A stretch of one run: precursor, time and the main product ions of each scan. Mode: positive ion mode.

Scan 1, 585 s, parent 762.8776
[{117.0950, 946} / {157.1272, 491} / {175.1374, 665} / {389.2536, 629} / {409.2719, 603} / {438.2928, 591} / {438.7945, 458} / {447.2932, 780} / {467.3119, 760} / {467.8144, 446} / {496.3327, 999} / {505.3349, 646} / {525.3557, 640} / {554.3759, 423} / {563.3760, 625} / {621.4202, 544} / {679.4604, 534} / {737.5050, 738}]

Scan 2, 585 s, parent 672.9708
[{87.0485, 249} / {99.0848, 240} / {117.0951, 395} / {157.1256, 727} / {175.1358, 433} / {233.1769, 286} / {438.2925, 233} / {467.3213, 229} / {467.8153, 211} / {505.3375, 234} / {525.3489, 341} / {554.3713, 503} / {554.8820, 296} / {583.3935, 302} / {612.4107, 380} / {669.4362, 709} / {669.9367, 999} / {670.4414, 425}]

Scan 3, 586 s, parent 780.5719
[{87.0484, 370} / {117.0946, 417} / {175.1362, 509} / {186.1285, 346} / {389.2525, 407} / {409.2680, 430} / {438.2906, 575} / {447.2954, 350} / {467.3127, 635} / {496.3323, 630} / {505.3348, 338} / {525.3535, 370} / {525.8545, 329} / {554.3736, 443} / {563.3786, 333} / {621.4193, 334} / {737.4976, 405} / {778.8699, 999}]

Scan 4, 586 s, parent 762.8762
[{117.0946, 927} / {157.1269, 540} / {175.1366, 839} / {233.1775, 546} / {389.2515, 840} / {409.2719, 939} / {438.2904, 945} / {447.2943, 866} / {467.3089, 760} / {467.8136, 549} / {496.3304, 999} / {505.3357, 802} / {525.3549, 799} / {554.3748, 563} / {563.3778, 805} / {621.4183, 815} / {679.4662, 804} / {737.5007, 783}]

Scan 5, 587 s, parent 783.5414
[{87.0481, 206} / {117.0947, 226} / {157.1259, 129} / {175.1364, 149} / {409.2726, 156} / {438.2898, 135} / {447.2935, 192} / {467.3109, 240} / {467.8151, 107} / {496.3313, 183} / {505.3384, 130} / {554.3719, 125} / {621.4155, 122} / {679.4588, 119} / {737.5017, 136} / {764.5364, 129} / {764.8624, 104} / {783.5430, 999}]

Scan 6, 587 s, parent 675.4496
[{117.0940, 118} / {157.1255, 160} / {175.1346, 103} / {313.2027, 106} / {380.2498, 91} / {389.2493, 89} / {438.2924, 162} / {467.3134, 95} / {496.3301, 136} / {496.8323, 78} / {505.3320, 79} / {525.3519, 175} / {525.8529, 92} / {583.3934, 95} / {612.4125, 103} / {673.4604, 219} / {673.7130, 339} / {675.4500, 999}]

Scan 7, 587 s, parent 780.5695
[{87.0479, 757} / {117.0946, 747} / {175.1363, 691} / {233.1771, 431} / {389.2530, 444} / {409.2700, 442} / {438.2896, 686} / {438.7893, 401} / {447.2950, 522} / {467.3123, 621} / {496.3307, 608} / {496.8329, 396} / {505.3386, 544} / {525.3525, 579} / {621.4204, 382} / {679.4626, 426} / {737.5006, 483} / {778.8708, 999}]

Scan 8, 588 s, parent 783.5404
[{87.0484, 436} / {117.0947, 261} / {175.1354, 156} / {186.1275, 150} / {233.1793, 148} / {409.2701, 181} / {438.2914, 187} / {447.2954, 228} / {467.3119, 199} / {467.8119, 155} / {496.3333, 227} / {505.3349, 176} / {525.3525, 228} / {554.3767, 161} / {583.3974, 168} / {679.4573, 173} / {737.5035, 207} / {783.5441, 999}]

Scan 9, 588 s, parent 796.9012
[{115.0782, 370} / {117.0953, 999} / {175.1368, 639} / {233.1780, 374} / {402.2600, 376} / {438.2933, 365} / {447.2919, 532} / {467.3133, 474} / {489.3226, 590} / {496.3285, 404} / {518.3485, 458} / {525.3555, 388} / {547.3637, 451} / {554.3762, 440} / {563.3777, 385} / {737.5054, 450} / {781.5287, 385} / {793.4917, 485}]

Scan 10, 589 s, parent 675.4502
[{117.0919, 103} / {157.1257, 191} / {233.1763, 110} / {380.2510, 115} / {409.2663, 126} / {438.2892, 112} / {447.2941, 171} / {467.3075, 108} / {496.8274, 113} / {525.8544, 101} / {547.3622, 107} / {554.3707, 154} / {563.3729, 109} / {612.4155, 106} / {621.4246, 113} / {673.4608, 242} / {673.7103, 294} / {675.4517, 999}]

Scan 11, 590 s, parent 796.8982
[{87.0479, 514} / {115.0794, 706} / {117.0954, 999} / {157.1266, 624} / {175.1370, 859} / {186.1298, 531} / {233.1792, 758} / {409.2696, 635} / {433.2807, 509} / {460.3041, 538} / {467.3123, 769} / {489.3287, 713} / {491.3202, 769} / {505.3380, 612} / {525.3506, 536} / {547.3634, 686} / {793.4964, 572} / {794.5015, 531}]

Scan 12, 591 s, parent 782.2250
[{87.0481, 999} / {117.0947, 700} / {175.1364, 523} / {203.1310, 451} / {233.1786, 359} / {389.2520, 397} / {409.2698, 417} / {438.2897, 468} / {447.2923, 563} / {467.3107, 679} / {496.3312, 602} / {505.3354, 466} / {563.3793, 399} / {621.4178, 390} / {737.5011, 423} / {778.8682, 495} / {779.2028, 491} / {779.5393, 459}]

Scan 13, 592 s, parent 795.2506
[{99.0841, 487} / {117.0948, 919} / {157.1249, 668} / {175.1362, 999} / {233.1767, 705} / {402.2571, 563} / {431.2824, 685} / {438.2902, 720} / {447.2948, 470} / {460.3030, 673} / {467.3092, 692} / {489.3260, 612} / {496.3324, 800} / {518.3428, 472} / {525.3552, 485} / {547.3619, 559} / {679.4598, 465} / {793.4915, 648}]

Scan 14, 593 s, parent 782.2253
[{87.0486, 862} / {117.0946, 999} / {175.1364, 836} / {186.1272, 514} / {233.1783, 538} / {389.2536, 565} / {409.2672, 703} / {438.2908, 885} / {447.2971, 794} / {467.3134, 770} / {496.3335, 619} / {505.3382, 550} / {525.3557, 584} / {621.4182, 553} / {679.4611, 555} / {737.5058, 602} / {779.2036, 633} / {779.5394, 680}]

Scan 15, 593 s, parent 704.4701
[{115.0792, 106} / {117.0950, 147} / {133.0909, 70} / {157.1260, 192} / {175.1366, 111} / {177.1192, 91} / {186.1302, 70} / {226.9551, 146} / {429.2884, 64} / {489.3223, 59} / {526.3419, 59} / {554.3787, 83} / {612.4091, 75} / {621.4219, 58} / {679.4617, 88} / {685.2121, 66} / {685.4667, 76} / {704.4697, 999}]

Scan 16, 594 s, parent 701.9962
[{87.0477, 98} / {99.0836, 111} / {117.0950, 201} / {157.1256, 239} / {175.1350, 135} / {177.1183, 99} / {226.9534, 99} / {447.2953, 121} / {681.9634, 108} / {685.4720, 105} / {698.4528, 444} / {698.9547, 508} / {699.2273, 210} / {699.4714, 925} / {699.7241, 984} / {699.9750, 999} / {700.2282, 839} / {700.4783, 391}]

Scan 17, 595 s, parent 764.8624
[{117.0945, 209} / {186.1275, 139} / {389.2533, 152} / {409.2696, 188} / {409.7733, 164} / {438.2925, 215} / {447.2970, 220} / {467.3134, 233} / {467.8174, 141} / {496.3340, 252} / {505.3353, 119} / {525.3568, 153} / {554.3776, 163} / {612.4153, 122} / {621.4194, 130} / {679.4619, 185} / {737.5051, 124} / {764.8627, 999}]

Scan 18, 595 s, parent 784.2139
[{87.0486, 167} / {117.0951, 178} / {175.1363, 155} / {186.1276, 122} / {380.2484, 125} / {409.2714, 197} / {438.2934, 264} / {447.2957, 153} / {467.3133, 274} / {496.3325, 220} / {505.3394, 124} / {525.3546, 225} / {554.3769, 165} / {563.3773, 129} / {621.4185, 128} / {679.4620, 160} / {737.5032, 163} / {784.2136, 999}]

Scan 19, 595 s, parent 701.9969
[{99.0842, 120} / {157.1268, 255} / {175.1373, 97} / {215.1651, 84} / {226.9536, 159} / {233.1782, 127} / {396.0861, 101} / {417.2647, 85} / {438.2896, 86} / {679.4583, 110} / {698.4505, 340} / {698.9589, 329} / {699.2333, 144} / {699.4727, 683} / {699.7278, 999} / {699.9758, 790} / {700.2242, 365} / {700.4787, 350}]

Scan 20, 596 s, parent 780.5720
[{87.0491, 500} / {117.0957, 840} / {175.1368, 561} / {186.1288, 555} / {380.2510, 505} / {389.2534, 531} / {409.2705, 664} / {438.2923, 999} / {447.2937, 750} / {467.3118, 967} / {496.3347, 891} / {496.8348, 482} / {505.3363, 569} / {525.3541, 866} / {554.3768, 620} / {621.4219, 552} / {679.4626, 753} / {737.5046, 684}]

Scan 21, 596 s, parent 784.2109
[{87.0492, 163} / {117.0951, 178} / {175.1362, 117} / {380.2483, 118} / {389.2538, 144} / {409.2700, 189} / {438.2922, 235} / {447.2932, 121} / {467.3121, 237} / {467.8177, 117} / {496.3336, 224} / {505.3352, 121} / {525.3526, 224} / {554.3757, 143} / {621.4207, 129} / {679.4608, 113} / {737.5054, 150} / {784.2115, 999}]

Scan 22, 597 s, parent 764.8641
[{117.0948, 180} / {175.1364, 173} / {380.2482, 130} / {389.2552, 147} / {409.2708, 204} / {438.2910, 251} / {438.7918, 130} / {447.2945, 177} / {467.3123, 222} / {496.3328, 249} / {496.8344, 140} / {525.3524, 224} / {525.8565, 145} / {554.3735, 146} / {621.4197, 116} / {679.4682, 114} / {737.5060, 186} / {764.8639, 999}]

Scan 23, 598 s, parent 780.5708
[{117.0951, 999} / {175.1372, 596} / {186.1288, 504} / {380.2492, 601} / {389.2534, 625} / {409.2679, 761} / {438.2931, 961} / {447.2966, 521} / {467.3097, 937} / {467.8152, 528} / {496.3342, 840} / {505.3368, 719} / {525.3540, 739} / {554.3741, 653} / {583.3967, 475} / {621.4184, 600} / {679.4609, 610} / {737.5034, 669}]

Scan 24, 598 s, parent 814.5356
[{87.0485, 215} / {99.0848, 68} / {117.0934, 62} / {157.1264, 42} / {200.1243, 44} / {203.1306, 89} / {380.7463, 46} / {395.2531, 47} / {438.2909, 57} / {453.2973, 59} / {467.3167, 62} / {496.3305, 54} / {511.3416, 46} / {525.3480, 65} / {812.0554, 51} / {812.5552, 46} / {812.8936, 630} / {814.5359, 999}]

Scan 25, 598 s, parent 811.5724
[{87.0490, 999} / {99.0855, 266} / {115.0783, 168} / {117.0950, 608} / {175.1369, 487} / {200.1257, 244} / {203.1334, 174} / {233.1815, 211} / {261.1751, 170} / {389.2502, 193} / {409.2652, 160} / {419.2664, 218} / {431.2868, 173} / {438.2886, 160} / {447.2991, 158} / {453.2957, 182} / {482.3242, 155} / {737.5123, 157}]

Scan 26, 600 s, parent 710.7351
[{87.0478, 173} / {99.0840, 148} / {115.0798, 166} / {117.0954, 331} / {133.0903, 154} / {157.1242, 177} / {175.1358, 192} / {186.1279, 227} / {233.1786, 170} / {409.2708, 221} / {438.2920, 148} / {489.8281, 155} / {496.3339, 239} / {496.8307, 158} / {504.3312, 154} / {525.3544, 180} / {554.8777, 161} / {710.7338, 999}]

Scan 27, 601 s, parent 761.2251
[{117.0957, 734} / {175.1365, 685} / {186.1299, 437} / {380.2513, 474} / {389.2545, 586} / {409.2698, 832} / {438.2889, 999} / {447.2948, 613} / {467.3098, 922} / {496.3303, 911} / {505.3383, 544} / {525.3525, 710} / {554.3723, 528} / {563.3763, 673} / {621.4207, 557} / {679.4631, 710} / {737.5070, 698} / {758.0172, 792}]

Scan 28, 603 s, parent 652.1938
[{175.1378, 142} / {381.2305, 101} / {438.2925, 89} / {447.2922, 110} / {467.3091, 97} / {468.3062, 97} / {489.3250, 144} / {496.3311, 115} / {496.8359, 110} / {497.8188, 138} / {525.3558, 126} / {526.3461, 94} / {554.3715, 163} / {554.8790, 95} / {563.3731, 206} / {583.3913, 145} / {613.4000, 127} / {652.1951, 999}]

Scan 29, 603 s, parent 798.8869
[{117.0963, 86} / {157.1267, 87} / {175.1370, 110} / {409.2645, 90} / {431.2835, 118} / {438.2877, 107} / {460.3051, 110} / {460.8002, 79} / {467.3094, 89} / {489.3237, 86} / {496.3368, 112} / {505.3343, 80} / {518.3418, 105} / {547.3637, 112} / {554.3790, 95} / {737.5036, 86} / {795.5417, 131} / {798.8852, 999}]

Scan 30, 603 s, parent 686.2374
[{87.0488, 815} / {99.0841, 699} / {115.0792, 636} / {117.0967, 999} / {175.1351, 797} / {373.2412, 658} / {446.2892, 775} / {467.3127, 640} / {475.3092, 623} / {477.3029, 694} / {496.3420, 878} / {526.3474, 865} / {554.8770, 677} / {612.4136, 650} / {621.4115, 784} / {679.4562, 605} / {683.9435, 694} / {684.7168, 770}]

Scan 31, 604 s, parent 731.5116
[{87.0481, 221} / {115.0777, 200} / {117.0943, 427} / {157.1257, 923} / {175.1350, 537} / {215.1611, 242} / {226.9560, 265} / {233.1796, 267} / {389.2576, 228} / {429.2892, 240} / {554.3746, 235} / {679.4659, 291} / {711.2338, 214} / {727.9802, 999} / {728.2496, 458} / {728.4777, 450} / {728.5053, 416} / {728.9923, 258}]

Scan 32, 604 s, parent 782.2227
[{117.0943, 744} / {175.1363, 617} / {186.1282, 496} / {380.2478, 430} / {389.2512, 577} / {409.2686, 798} / {438.2900, 911} / {447.2930, 725} / {467.3104, 999} / {496.3320, 939} / {496.8330, 512} / {505.3362, 663} / {525.3527, 822} / {554.3759, 669} / {563.3754, 590} / {621.4177, 627} / {679.4577, 674} / {737.5029, 632}]

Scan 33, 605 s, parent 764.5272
[{117.0955, 174} / {175.1363, 157} / {186.1270, 98} / {233.1762, 93} / {380.2504, 99} / {389.2515, 109} / {409.2745, 112} / {438.2884, 156} / {438.7953, 87} / {447.2936, 103} / {467.3089, 175} / {496.3237, 101} / {496.8346, 92} / {525.3498, 92} / {563.3763, 93} / {583.8988, 94} / {679.4623, 109} / {764.5266, 999}]

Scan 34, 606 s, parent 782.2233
[{117.0945, 811} / {175.1363, 771} / {186.1274, 552} / {380.2474, 516} / {389.2524, 668} / {409.2690, 723} / {438.2885, 883} / {447.2943, 906} / {467.3092, 999} / {496.3298, 678} / {496.8324, 613} / {505.3357, 618} / {525.3505, 822} / {554.3744, 551} / {563.3746, 673} / {621.4172, 591} / {679.4594, 778} / {737.4990, 843}]

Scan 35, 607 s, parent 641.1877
[{117.0962, 99} / {380.2505, 104} / {438.2897, 129} / {460.3055, 76} / {467.3070, 123} / {475.3163, 115} / {495.3213, 124} / {496.3343, 78} / {504.3357, 85} / {533.3508, 75} / {547.3669, 91} / {562.8600, 74} / {563.3785, 87} / {621.4162, 87} / {638.7695, 84} / {639.0970, 80} / {639.4475, 93} / {641.1825, 999}]

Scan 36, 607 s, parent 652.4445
[{380.2421, 149} / {381.2372, 112} / {409.2621, 147} / {410.2720, 118} / {438.2948, 128} / {447.2898, 117} / {467.3136, 149} / {468.3009, 186} / {496.3341, 200} / {526.3397, 133} / {554.3718, 116} / {554.8857, 123} / {555.3646, 154} / {583.3906, 127} / {584.3990, 156} / {612.4106, 129} / {649.4199, 130} / {652.4417, 999}]

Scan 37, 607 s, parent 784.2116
[{117.0951, 163} / {175.1367, 129} / {380.2470, 122} / {409.2695, 186} / {438.2897, 229} / {447.2948, 155} / {467.3098, 236} / {467.8131, 138} / {496.3318, 214} / {525.3527, 173} / {525.8536, 115} / {554.3724, 142} / {563.3752, 118} / {583.3914, 114} / {621.4189, 125} / {679.4615, 119} / {737.5007, 164} / {784.2107, 999}]

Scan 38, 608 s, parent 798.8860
[{117.0945, 153} / {157.1252, 104} / {175.1360, 129} / {186.1279, 100} / {389.2508, 106} / {402.2603, 99} / {409.2686, 110} / {438.2927, 218} / {460.3006, 124} / {467.3144, 121} / {489.3239, 129} / {505.3396, 100} / {525.3546, 139} / {554.3727, 99} / {679.4587, 124} / {737.5081, 96} / {795.5396, 124} / {798.8875, 999}]

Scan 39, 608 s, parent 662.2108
[{87.0513, 327} / {117.0946, 999} / {133.0908, 327} / {175.1357, 370} / {233.1808, 348} / {380.2533, 365} / {389.2536, 421} / {402.2567, 365} / {409.2676, 389} / {438.2923, 559} / {438.7934, 494} / {467.3153, 478} / {489.3230, 381} / {490.3129, 324} / {496.3347, 556} / {496.8334, 356} / {635.4329, 362} / {641.4299, 362}]

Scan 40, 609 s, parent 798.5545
[{117.0946, 146} / {175.1361, 96} / {186.1278, 68} / {409.2699, 87} / {431.2826, 68} / {438.2862, 99} / {447.2932, 94} / {460.3042, 79} / {467.3129, 80} / {489.3235, 138} / {496.3313, 95} / {505.3373, 69} / {525.3529, 74} / {547.3636, 88} / {737.5043, 79} / {795.5359, 107} / {796.5447, 74} / {798.5518, 999}]

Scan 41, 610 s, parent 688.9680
[{87.0487, 126} / {117.0965, 262} / {157.1261, 127} / {175.1371, 159} / {313.1990, 127} / {431.2716, 117} / {438.2858, 170} / {447.2915, 116} / {467.3165, 157} / {496.3347, 130} / {504.3248, 127} / {525.3448, 143} / {533.8535, 118} / {554.3687, 132} / {570.3743, 116} / {679.4570, 121} / {687.4596, 179} / {688.9684, 999}]

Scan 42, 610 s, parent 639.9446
[{87.0479, 381} / {117.0950, 999} / {137.1115, 347} / {175.1354, 450} / {380.2539, 457} / {390.8598, 377} / {438.2944, 457} / {460.8005, 389} / {467.3079, 335} / {518.3515, 408} / {525.3529, 587} / {525.8531, 591} / {554.3745, 503} / {563.3765, 492} / {636.9323, 713} / {637.4323, 686} / {637.6884, 686} / {638.4166, 427}]

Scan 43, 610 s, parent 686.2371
[{89.0641, 559} / {117.0955, 766} / {157.1248, 734} / {175.1371, 999} / {186.1251, 530} / {424.2707, 738} / {438.2884, 559} / {438.7878, 609} / {439.2836, 595} / {446.2924, 573} / {447.2950, 895} / {467.3051, 623} / {497.3279, 540} / {505.3382, 766} / {525.3575, 573} / {583.3941, 680} / {684.4609, 695} / {684.7112, 490}]

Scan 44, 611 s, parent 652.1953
[{99.0850, 84} / {117.0936, 71} / {175.1376, 76} / {380.2487, 71} / {389.2515, 64} / {409.2679, 98} / {438.2899, 134} / {439.2843, 102} / {447.2918, 107} / {467.3101, 107} / {496.3309, 114} / {496.8161, 78} / {525.3528, 112} / {547.3690, 63} / {554.3735, 107} / {555.3620, 90} / {649.4390, 91} / {652.1920, 999}]

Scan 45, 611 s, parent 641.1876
[{87.0473, 136} / {115.0771, 98} / {175.1359, 111} / {186.1259, 88} / {389.2506, 162} / {390.8569, 156} / {409.2676, 81} / {438.2862, 104} / {447.3004, 88} / {460.8035, 92} / {467.3076, 173} / {475.3070, 94} / {496.3338, 91} / {505.3329, 89} / {525.3536, 94} / {528.7979, 80} / {583.9012, 94} / {641.1812, 999}]

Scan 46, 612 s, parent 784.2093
[{117.0952, 148} / {380.2484, 139} / {389.2531, 126} / {409.2693, 203} / {438.2917, 206} / {438.7919, 119} / {447.2944, 162} / {467.3124, 213} / {467.8141, 112} / {496.3323, 190} / {496.8334, 117} / {505.3343, 117} / {525.3522, 199} / {554.3757, 154} / {583.3965, 121} / {679.4615, 121} / {737.5049, 150} / {784.2099, 999}]

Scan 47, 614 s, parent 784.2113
[{117.0950, 155} / {175.1369, 131} / {380.2462, 151} / {409.2690, 180} / {438.2901, 200} / {447.2950, 146} / {467.3103, 196} / {467.8128, 120} / {496.3327, 202} / {505.3376, 113} / {525.3516, 175} / {525.8550, 110} / {554.3738, 138} / {583.3950, 136} / {621.4193, 116} / {679.4615, 123} / {737.5021, 164} / {784.2101, 999}]

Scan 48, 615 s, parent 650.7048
[{117.0962, 343} / {409.2719, 358} / {438.2908, 731} / {447.2928, 478} / {467.3102, 496} / {467.8127, 370} / {489.3264, 443} / {496.3347, 481} / {497.3300, 343} / {505.3361, 386} / {525.3500, 370} / {525.8487, 320} / {554.3712, 378} / {583.8979, 358} / {613.4124, 413} / {621.4249, 436} / {647.4340, 999} / {648.4269, 376}]

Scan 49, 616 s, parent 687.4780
[{117.0937, 999} / {157.1244, 529} / {175.1360, 650} / {186.1282, 526} / {380.2465, 546} / {417.2653, 540} / {431.2735, 788} / {446.2851, 588} / {447.2906, 633} / {468.2987, 495} / {496.8367, 594} / {505.3321, 512} / {518.3367, 614} / {525.3527, 788} / {525.8562, 566} / {540.3580, 512} / {621.4238, 543} / {684.9630, 614}]

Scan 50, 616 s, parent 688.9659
[{99.0838, 90} / {117.0958, 99} / {133.0901, 76} / {175.1383, 105} / {389.2547, 98} / {402.2601, 114} / {425.2697, 82} / {431.2791, 90} / {438.2922, 104} / {438.7850, 90} / {467.3061, 170} / {489.3242, 81} / {496.3292, 120} / {512.3250, 89} / {525.3443, 87} / {554.3797, 109} / {686.4444, 86} / {688.9672, 999}]

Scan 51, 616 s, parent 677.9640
[{117.0937, 147} / {175.1371, 193} / {351.2226, 112} / {409.2747, 150} / {438.2878, 145} / {447.2906, 174} / {453.2886, 135} / {467.3104, 163} / {496.3376, 236} / {496.8331, 119} / {525.3500, 206} / {525.8540, 156} / {554.3760, 116} / {583.3912, 139} / {674.4550, 164} / {675.4516, 281} / {675.9423, 138} / {677.9575, 999}]

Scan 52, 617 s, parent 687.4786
[{87.0482, 442} / {117.0961, 762} / {175.1372, 600} / {380.2512, 447} / {409.2703, 561} / {438.2896, 598} / {447.2961, 999} / {453.2974, 413} / {467.3091, 548} / {490.3183, 413} / {496.3352, 561} / {505.3309, 499} / {518.3424, 426} / {525.3594, 698} / {583.3937, 615} / {598.3994, 463} / {679.4654, 426} / {684.9714, 500}]

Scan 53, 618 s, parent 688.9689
[{87.0486, 149} / {117.0947, 162} / {157.1268, 227} / {175.1362, 174} / {438.2920, 132} / {447.2928, 105} / {467.3071, 114} / {489.3234, 142} / {496.3286, 167} / {496.8434, 112} / {504.3304, 151} / {525.3537, 194} / {547.3651, 108} / {554.3663, 217} / {570.3760, 103} / {686.4583, 135} / {687.4649, 130} / {688.9659, 999}]

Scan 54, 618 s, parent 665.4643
[{158.9651, 129} / {175.1344, 91} / {226.9550, 220} / {409.2658, 109} / {417.2699, 83} / {461.3104, 90} / {467.3123, 92} / {467.8131, 82} / {497.3252, 99} / {540.3585, 83} / {652.4341, 107} / {662.4481, 430} / {662.7051, 490} / {662.9536, 999} / {663.2001, 759} / {663.4485, 410} / {663.7042, 357} / {663.9531, 99}]

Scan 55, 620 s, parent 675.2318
[{87.0495, 611} / {115.0789, 524} / {117.0962, 999} / {389.2534, 681} / {409.2664, 893} / {438.2891, 731} / {467.3102, 686} / {496.3295, 712} / {505.3402, 664} / {525.3531, 960} / {548.3575, 692} / {554.8746, 580} / {583.3956, 901} / {583.8922, 728} / {606.4001, 553} / {612.4167, 522} / {673.4614, 890} / {673.7100, 996}]

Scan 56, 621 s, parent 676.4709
[{108.0904, 389} / {117.0956, 471} / {233.1779, 355} / {389.2560, 474} / {438.2913, 709} / {447.2968, 452} / {467.3130, 999} / {496.3314, 588} / {525.3544, 418} / {525.8498, 396} / {554.3752, 375} / {583.3911, 452} / {583.8953, 445} / {621.4341, 465} / {673.4611, 361} / {673.7117, 560} / {673.9655, 598} / {674.2149, 420}]

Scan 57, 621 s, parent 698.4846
[{87.0489, 613} / {117.0951, 730} / {158.9669, 468} / {175.1377, 778} / {226.9553, 999} / {380.2475, 547} / {388.2491, 473} / {446.2888, 536} / {447.2962, 501} / {467.3118, 592} / {496.3373, 806} / {505.3298, 473} / {525.3553, 557} / {554.3771, 598} / {583.3979, 536} / {621.4034, 676} / {678.2177, 549} / {679.4616, 480}]

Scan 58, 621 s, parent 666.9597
[{87.0475, 141} / {117.0946, 172} / {175.1352, 129} / {226.9536, 208} / {233.1759, 132} / {351.2357, 106} / {389.2582, 115} / {409.2694, 120} / {438.2875, 107} / {439.2825, 84} / {467.3112, 88} / {496.3300, 140} / {525.3526, 86} / {540.8644, 100} / {621.4171, 85} / {663.4504, 138} / {663.6990, 129} / {666.9572, 999}]

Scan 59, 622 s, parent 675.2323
[{99.0832, 557} / {117.0947, 999} / {157.1245, 559} / {175.1368, 802} / {409.2668, 700} / {429.2832, 571} / {438.2922, 569} / {447.2975, 637} / {467.3109, 885} / {467.8179, 603} / {496.3327, 943} / {505.3386, 583} / {525.3579, 544} / {547.3688, 530} / {554.3732, 821} / {583.8921, 569} / {673.4670, 853} / {673.7088, 707}]

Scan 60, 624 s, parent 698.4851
[{87.0497, 552} / {99.0841, 477} / {115.0794, 645} / {117.0963, 999} / {175.1363, 463} / {215.1477, 381} / {226.9545, 696} / {389.2387, 495} / {447.2831, 561} / {463.2917, 422} / {467.3063, 399} / {489.3269, 397} / {496.3369, 817} / {525.3580, 479} / {554.3729, 458} / {621.4080, 488} / {679.4564, 434} / {695.4730, 710}]

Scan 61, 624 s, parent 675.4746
[{99.0843, 526} / {117.0938, 577} / {389.2549, 467} / {409.2722, 450} / {409.7676, 500} / {438.2886, 791} / {467.3116, 830} / {467.8114, 544} / {489.3219, 453} / {496.3305, 654} / {505.3382, 473} / {525.3500, 573} / {554.3707, 750} / {554.8746, 508} / {583.3895, 493} / {583.8893, 453} / {673.4623, 646} / {673.7084, 999}]

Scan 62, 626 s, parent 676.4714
[{117.0950, 478} / {380.2471, 398} / {409.2750, 722} / {438.2874, 785} / {438.7953, 454} / {447.2969, 874} / {467.3120, 999} / {468.3098, 372} / {496.3343, 541} / {519.3264, 389} / {525.3530, 556} / {554.3671, 472} / {563.3729, 454} / {583.3925, 813} / {612.4208, 526} / {641.4371, 614} / {641.9384, 396} / {674.2097, 424}]

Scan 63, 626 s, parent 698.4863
[{87.0486, 639} / {99.0851, 362} / {115.0804, 442} / {117.0948, 507} / {175.1374, 557} / {226.9561, 999} / {233.1771, 384} / {409.2699, 373} / {438.2916, 483} / {447.2893, 512} / {467.3118, 496} / {505.3296, 512} / {554.3685, 559} / {583.3893, 540} / {621.4164, 665} / {641.4261, 418} / {677.9620, 451} / {695.4634, 596}]

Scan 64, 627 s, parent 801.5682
[{117.0942, 248} / {157.1267, 230} / {175.1360, 216} / {233.1788, 232} / {389.2544, 216} / {438.2903, 209} / {447.2982, 206} / {467.8094, 210} / {496.3312, 179} / {583.3939, 180} / {783.5421, 275} / {783.8732, 331} / {795.5457, 203} / {798.2169, 999} / {798.5529, 958} / {798.8849, 919} / {799.2151, 356} / {799.5529, 217}]

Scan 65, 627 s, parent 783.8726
[{117.0952, 125} / {380.2479, 93} / {389.2534, 89} / {409.2692, 132} / {438.2896, 171} / {438.7924, 87} / {447.2927, 113} / {467.3116, 168} / {467.8113, 89} / {496.3322, 134} / {505.3357, 89} / {525.3517, 97} / {554.3732, 98} / {583.3925, 91} / {621.4203, 96} / {679.4596, 92} / {737.5023, 104} / {783.8755, 999}]

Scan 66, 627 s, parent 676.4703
[{87.0477, 380} / {99.0837, 437} / {117.0945, 635} / {157.1268, 390} / {175.1377, 395} / {351.2271, 399} / {409.2686, 999} / {438.2854, 739} / {438.7948, 445} / {467.3115, 651} / {496.3318, 560} / {525.3508, 724} / {554.3741, 560} / {563.3775, 534} / {583.3937, 371} / {584.3884, 399} / {673.7096, 446} / {673.9590, 465}]

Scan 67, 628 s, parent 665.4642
[{87.0482, 246} / {117.0942, 239} / {175.1353, 339} / {226.9545, 401} / {438.2886, 255} / {439.2808, 254} / {467.3033, 211} / {489.3250, 226} / {496.3303, 183} / {526.3490, 191} / {563.3760, 215} / {576.3827, 191} / {662.4515, 819} / {662.7001, 871} / {662.9542, 999} / {663.1978, 647} / {663.4467, 570} / {663.9596, 195}]

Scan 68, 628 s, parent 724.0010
[{87.0492, 697} / {99.0847, 393} / {117.0934, 307} / {175.1356, 494} / {186.1274, 349} / {226.9546, 302} / {371.2376, 353} / {409.2668, 337} / {453.3010, 398} / {496.3272, 377} / {584.3841, 323} / {709.7403, 328} / {720.4844, 367} / {720.9957, 756} / {721.2440, 999} / {721.4914, 985} / {721.7358, 878} / {721.9925, 311}]

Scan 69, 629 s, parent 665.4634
[{87.0481, 346} / {117.0958, 315} / {157.1263, 372} / {226.9563, 410} / {389.2491, 257} / {447.2956, 358} / {467.3084, 215} / {505.3386, 230} / {525.3489, 219} / {525.8580, 234} / {526.3520, 244} / {554.8831, 222} / {584.3873, 273} / {662.4550, 672} / {662.7047, 825} / {662.9600, 999} / {663.2018, 604} / {663.4531, 728}]

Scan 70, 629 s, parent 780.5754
[{117.0958, 749} / {175.1378, 593} / {380.2494, 514} / {389.2558, 542} / {409.2711, 916} / {438.2930, 902} / {438.7922, 498} / {447.2946, 519} / {467.3105, 999} / {467.8127, 452} / {496.3354, 987} / {505.3369, 601} / {525.3535, 915} / {554.3734, 482} / {563.3781, 520} / {621.4205, 479} / {679.4602, 511} / {737.5054, 640}]

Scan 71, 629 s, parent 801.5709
[{117.0952, 500} / {175.1365, 342} / {438.2888, 283} / {438.7926, 270} / {447.2931, 377} / {467.3136, 425} / {467.8145, 327} / {496.3341, 313} / {505.3340, 288} / {525.3550, 671} / {621.4230, 320} / {679.4539, 264} / {737.5047, 330} / {783.5430, 292} / {798.2183, 685} / {798.5533, 999} / {798.8863, 835} / {799.2202, 364}]

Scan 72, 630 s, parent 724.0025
[{87.0496, 665} / {117.0956, 766} / {175.1384, 715} / {233.1797, 401} / {438.2877, 329} / {453.2939, 322} / {496.8270, 320} / {497.3213, 309} / {554.8732, 361} / {681.4550, 340} / {710.2292, 376} / {720.7512, 793} / {720.9956, 486} / {721.2399, 705} / {721.4940, 999} / {721.7443, 665} / {721.9927, 372} / {722.2315, 390}]

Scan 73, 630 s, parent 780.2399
[{117.0949, 753} / {175.1372, 582} / {186.1282, 471} / {380.2485, 715} / {409.2708, 852} / {438.2900, 999} / {447.2960, 826} / {467.3111, 808} / {467.8149, 550} / {496.3321, 985} / {496.8361, 500} / {505.3403, 476} / {525.3538, 930} / {554.3774, 660} / {583.3954, 625} / {621.4211, 482} / {679.4615, 593} / {737.5085, 634}]

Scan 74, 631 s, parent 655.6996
[{158.9668, 91} / {186.1294, 81} / {216.9259, 147} / {226.9519, 95} / {380.2507, 84} / {409.2740, 113} / {438.2927, 126} / {447.2873, 82} / {467.3039, 102} / {496.3270, 101} / {505.3474, 83} / {525.3584, 122} / {651.9582, 99} / {652.1946, 355} / {652.4476, 199} / {652.6976, 140} / {652.9512, 80} / {655.6995, 999}]

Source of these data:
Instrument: impact
Run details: method: LC-MS C18 positive ESI, maXis Impact; run type: blank
